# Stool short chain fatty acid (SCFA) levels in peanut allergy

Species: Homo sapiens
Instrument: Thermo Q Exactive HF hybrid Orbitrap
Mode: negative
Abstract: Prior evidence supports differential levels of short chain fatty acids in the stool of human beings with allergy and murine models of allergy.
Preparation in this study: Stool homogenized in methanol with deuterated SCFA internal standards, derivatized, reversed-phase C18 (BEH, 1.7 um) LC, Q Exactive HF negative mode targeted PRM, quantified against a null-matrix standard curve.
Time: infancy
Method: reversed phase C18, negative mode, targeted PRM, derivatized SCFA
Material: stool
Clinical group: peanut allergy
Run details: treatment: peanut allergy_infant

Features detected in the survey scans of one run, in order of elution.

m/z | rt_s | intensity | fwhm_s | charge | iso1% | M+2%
174.914 | 379 | 2.5e4 | 5 | - | - | -
350.075 | 379 | 8.1e3 | 3 | - | - | -
259.920 | 379 | 5.7e3 | 7 | - | - | -
355.894 | 379 | 5.6e3 | 16 | - | - | -
374.148 | 379 | 5.3e3 | 4 | - | - | -
234.934 | 379 | 6.5e3 | 28 | - | - | -
252.099 | 379 | 5.1e3 | 2 | - | - | -
356.925 | 379 | 4.7e3 | 6 | - | - | -
265.851 | 380 | 7.6e3 | 52 | - | - | -
279.110 | 380 | 2.0e4 | 4 | - | - | -
166.014 | 380 | 6.6e3 | 12 | - | - | -
345.865 | 380 | 5.2e3 | 10 | - | - | -
325.902 | 380 | 1.8e4 | 135 | - | - | -
215.926 | 380 | 5.0e3 | 3 | - | - | -
282.074 | 381 | 5.6e3 | 3 | - | - | -
156.915 | 381 | 5.5e3 | 24 | - | - | -
248.891 | 381 | 5.0e3 | 5 | - | - | -
363.889 | 381 | 4.8e3 | 9 | - | - | -
265.911 | 381 | 1.0e4 | 62 | - | - | -
199.899 | 381 | 1.0e4 | 4 | - | - | -
276.923 | 381 | 6.2e3 | 11 | - | - | -
233.918 | 381 | 5.6e3 | 3 | - | - | -
422.169 | 381 | 4.8e3 | 2 | - | - | -
180.929 | 381 | 1.2e4 | 23 | - | - | -
198.922 | 381 | 5.4e3 | 26 | - | - | -
416.847 | 381 | 5.0e3 | 9 | - | - | -
390.893 | 382 | 5.4e3 | 13 | - | - | -
324.883 | 382 | 9.5e3 | 13 | - | - | -
303.932 | 382 | 5.1e3 | 2 | - | - | -
434.873 | 382 | 5.1e3 | 11 | - | - | -
344.980 | 382 | 5.0e3 | 7 | - | - | -
182.921 | 382 | 1.4e4 | 1 | - | - | -
278.079 | 382 | 7.2e3 | 3 | - | - | -
318.875 | 382 | 5.1e3 | 2 | - | - | -
194.966 | 382 | 5.0e3 | 26 | - | - | -
196.947 | 383 | 1.1e4 | 10 | - | - | -
220.036 | 383 | 9.7e3 | 3 | - | - | -
333.895 | 383 | 5.5e3 | 8 | - | - | -
298.888 | 383 | 5.4e3 | 6 | - | - | -
196.943 | 383 | 4.8e3 | 7 | - | - | -
370.887 | 383 | 1.4e4 | 67 | - | - | -
277.915 | 383 | 1.3e4 | 65 | - | - | -
199.899 | 383 | 1.1e4 | 4 | - | - | -
219.931 | 383 | 7.0e3 | 16 | - | - | -
290.949 | 383 | 6.7e3 | 16 | - | - | -
266.079 | 383 | 6.6e3 | 3 | - | - | -
184.918 | 383 | 5.7e3 | 27 | - | - | -
165.930 | 383 | 5.6e3 | 29 | - | - | -
276.980 | 383 | 5.3e3 | 11 | - | - | -
154.923 | 383 | 4.7e3 | 4 | - | - | -
283.955 | 383 | 4.6e3 | 2 | - | - | -
182.921 | 383 | 1.5e4 | 3 | - | - | -
280.008 | 383 | 6.3e3 | 22 | - | - | -
291.865 | 383 | 5.1e3 | 16 | - | - | -
325.098 | 383 | 4.7e3 | 2 | - | - | -
171.940 | 383 | 4.6e3 | 14 | - | - | -
224.068 | 384 | 1.2e4 | 3 | - | - | -
235.991 | 384 | 1.1e4 | 11 | - | - | -
422.946 | 384 | 4.6e3 | 6 | - | - | -
237.908 | 384 | 5.0e3 | 5 | - | - | -
288.915 | 385 | 5.1e3 | 10 | - | - | -
256.937 | 385 | 5.0e3 | 11 | - | - | -
453.927 | 385 | 5.8e3 | 5 | - | - | -
356.925 | 385 | 5.6e3 | 8 | - | - | -
332.932 | 385 | 4.9e3 | 10 | - | - | -
192.932 | 385 | 5.3e3 | 16 | - | - | -
189.053 | 385 | 4.9e3 | 17 | - | - | -
161.893 | 385 | 4.7e3 | 11 | - | - | -
294.885 | 385 | 1.2e4 | 67 | - | - | -
242.876 | 385 | 7.6e3 | 22 | - | - | -
237.956 | 385 | 4.9e3 | 7 | - | - | -
174.997 | 386 | 2.4e4 | 12 | - | - | -
181.016 | 386 | 1.2e4 | 11 | - | - | -
295.882 | 386 | 5.1e3 | 15 | - | - | -
204.937 | 386 | 5.0e3 | 8 | - | - | -
287.913 | 386 | 5.7e3 | 9 | - | - | -
481.877 | 386 | 5.6e3 | 15 | - | - | -
222.919 | 386 | 5.0e3 | 5 | - | - | -
227.967 | 387 | 7.2e3 | 58 | - | - | -
168.002 | 387 | 4.7e3 | 14 | - | - | -
380.923 | 387 | 6.2e3 | 18 | - | - | -
215.926 | 387 | 5.9e3 | 1 | - | - | -
219.950 | 387 | 5.5e3 | 6 | - | - | -
261.893 | 387 | 4.6e3 | 11 | - | - | -
199.097 | 387 | 5.3e3 | 19 | - | - | -
158.014 | 387 | 6.2e3 | 30 | - | - | -
158.892 | 387 | 6.0e3 | 5 | - | - | -
318.875 | 387 | 5.3e3 | 18 | - | - | -
174.933 | 387 | 4.9e3 | 7 | - | - | -
174.914 | 388 | 2.4e4 | 7 | - | - | -
377.858 | 388 | 5.1e3 | 6 | - | - | -
295.906 | 388 | 4.6e3 | 8 | - | - | -
441.893 | 388 | 6.2e3 | 21 | - | - | -
228.994 | 388 | 5.7e3 | 21 | - | - | -
460.857 | 388 | 5.5e3 | 4 | - | - | -
259.920 | 388 | 5.2e3 | 11 | - | - | -
182.921 | 389 | 1.3e4 | 5 | - | - | -
210.937 | 389 | 8.5e3 | 50 | - | - | -
421.843 | 389 | 5.2e3 | 10 | - | - | -
236.912 | 389 | 5.0e3 | 4 | - | - | -
264.063 | 389 | 2.4e4 | 3 | - | - | -
199.899 | 389 | 9.3e3 | 5 | - | - | -
163.039 | 389 | 5.3e3 | 19 | - | - | -
377.844 | 389 | 5.2e3 | 10 | - | - | -
283.930 | 389 | 4.9e3 | 5 | - | - | -
215.010 | 390 | 2.1e4 | 1 | - | - | -
281.855 | 390 | 5.2e3 | 3 | - | - | -
453.927 | 390 | 5.0e3 | 3 | - | - | -
248.891 | 390 | 5.0e3 | 5 | - | - | -
327.897 | 390 | 7.0e3 | 35 | - | - | -
166.014 | 390 | 5.7e3 | 3 | - | - | -
191.107 | 390 | 4.8e3 | 11 | - | - | -
323.100 | 390 | 1.2e4 | 3 | - | - | -
443.832 | 390 | 4.8e3 | 8 | - | - | -
401.883 | 390 | 4.6e3 | 2 | - | - | -
252.099 | 391 | 1.7e4 | 3 | - | - | -
271.925 | 391 | 9.7e3 | 2 | - | - | -
277.095 | 391 | 6.2e3 | 3 | - | - | -
434.873 | 391 | 5.4e3 | 3 | - | - | -
182.921 | 391 | 1.2e4 | 5 | - | - | -
199.899 | 391 | 1.0e4 | 1 | - | - | -
292.871 | 391 | 5.3e3 | 23 | - | - | -
313.071 | 391 | 4.9e3 | 2 | - | - | -
186.933 | 392 | 8.1e3 | 14 | - | - | -
340.090 | 392 | 7.9e3 | 3 | - | - | -
350.859 | 392 | 7.3e3 | 22 | - | - | -
411.855 | 392 | 6.0e3 | 16 | - | - | -
162.838 | 392 | 4.8e3 | 7 | - | - | -
326.855 | 392 | 4.8e3 | 10 | - | - | -
291.865 | 392 | 4.5e3 | 12 | - | - | -
207.976 | 392 | 6.4e3 | 42 | - | - | -
162.982 | 392 | 4.9e3 | 7 | - | - | -
185.916 | 392 | 4.7e3 | 11 | - | - | -
206.057 | 392 | 2.3e4 | 3 | - | - | -
181.016 | 392 | 1.2e4 | 12 | - | - | -
199.899 | 392 | 9.6e3 | 3 | - | - | -
193.050 | 392 | 5.6e3 | 25 | - | - | -
355.894 | 393 | 4.9e3 | 16 | - | - | -
325.185 | 393 | 4.7e3 | 3 | - | - | -
174.997 | 393 | 2.5e4 | 10 | - | - | -
235.990 | 393 | 1.2e4 | 12 | - | - | -
243.011 | 393 | 7.1e3 | 27 | - | - | -
158.892 | 393 | 4.6e3 | 13 | - | - | -
215.010 | 393 | 2.7e4 | 2 | - | - | -
314.874 | 393 | 8.4e3 | 41 | - | - | -
336.041 | 393 | 6.9e3 | 3 | - | - | -
287.913 | 393 | 5.4e3 | 15 | - | - | -
433.837 | 393 | 4.8e3 | 7 | - | - | -
377.858 | 393 | 4.8e3 | 5 | - | - | -
179.034 | 393 | 6.9e3 | 12 | - | - | -
237.898 | 393 | 5.4e3 | 9 | - | - | -
166.014 | 394 | 7.2e3 | 3 | - | - | -
344.980 | 394 | 5.2e3 | 2 | - | - | -
237.908 | 394 | 5.1e3 | 7 | - | - | -
395.962 | 394 | 4.8e3 | 4 | - | - | -
303.932 | 394 | 4.5e3 | 2 | - | - | -
284.932 | 394 | 5.7e3 | 7 | - | - | -
244.960 | 394 | 4.6e3 | 3 | - | - | -
396.882 | 394 | 5.8e3 | 29 | - | - | -
310.051 | 395 | 7.9e3 | 3 | - | - | -
173.118 | 395 | 5.7e3 | 3 | - | - | -
153.981 | 395 | 4.7e3 | 6 | - | - | -
192.932 | 395 | 6.2e3 | 7 | - | - | -
244.888 | 395 | 5.5e3 | 6 | - | - | -
280.008 | 395 | 5.4e3 | 18 | - | - | -
358.862 | 395 | 4.7e3 | 6 | - | - | -
182.900 | 395 | 8.0e3 | 29 | - | - | -
214.948 | 395 | 6.1e3 | 44 | - | - | -
363.889 | 395 | 5.7e3 | 12 | - | - | -
283.930 | 395 | 5.6e3 | 3 | - | - | -
160.915 | 395 | 5.5e3 | 9 | - | - | -
220.913 | 395 | 5.3e3 | 11 | - | - | -
421.843 | 395 | 5.0e3 | 19 | - | - | -
183.913 | 396 | 5.4e3 | 20 | - | - | -
301.079 | 396 | 1.3e4 | 3 | - | - | -
334.975 | 396 | 5.5e3 | 2 | - | - | -
334.881 | 396 | 5.4e3 | 16 | - | - | -
303.932 | 396 | 4.8e3 | 1 | - | - | -
306.071 | 396 | 7.2e3 | 3 | - | - | -
443.832 | 396 | 4.9e3 | 12 | - | - | -
275.114 | 397 | 5.1e3 | 5 | - | - | -
422.946 | 397 | 4.7e3 | 10 | - | - | -
366.888 | 397 | 6.1e3 | 8 | - | - | -
390.892 | 397 | 5.2e3 | 8 | - | - | -
460.858 | 397 | 4.8e3 | 5 | - | - | -
168.002 | 397 | 5.6e3 | 13 | - | - | -
332.933 | 397 | 4.6e3 | 7 | - | - | -
444.892 | 398 | 5.0e3 | 3 | - | - | -
168.905 | 398 | 5.3e3 | 4 | - | - | -
250.884 | 398 | 4.6e3 | 2 | - | - | -
369.922 | 398 | 4.6e3 | 10 | - | - | -
345.865 | 398 | 5.3e3 | 27 | - | - | -
354.896 | 398 | 4.7e3 | 9 | - | - | -
271.050 | 398 | 4.6e3 | 8 | - | - | -
288.915 | 399 | 5.3e3 | 18 | - | - | -
255.011 | 399 | 4.8e3 | 2 | - | - | -
211.046 | 399 | 1.0e4 | 3 | - | - | -
377.951 | 399 | 6.3e3 | 2 | - | - | -
174.914 | 399 | 2.3e4 | 8 | - | - | -
309.964 | 399 | 1.8e4 | 2 | - | - | -
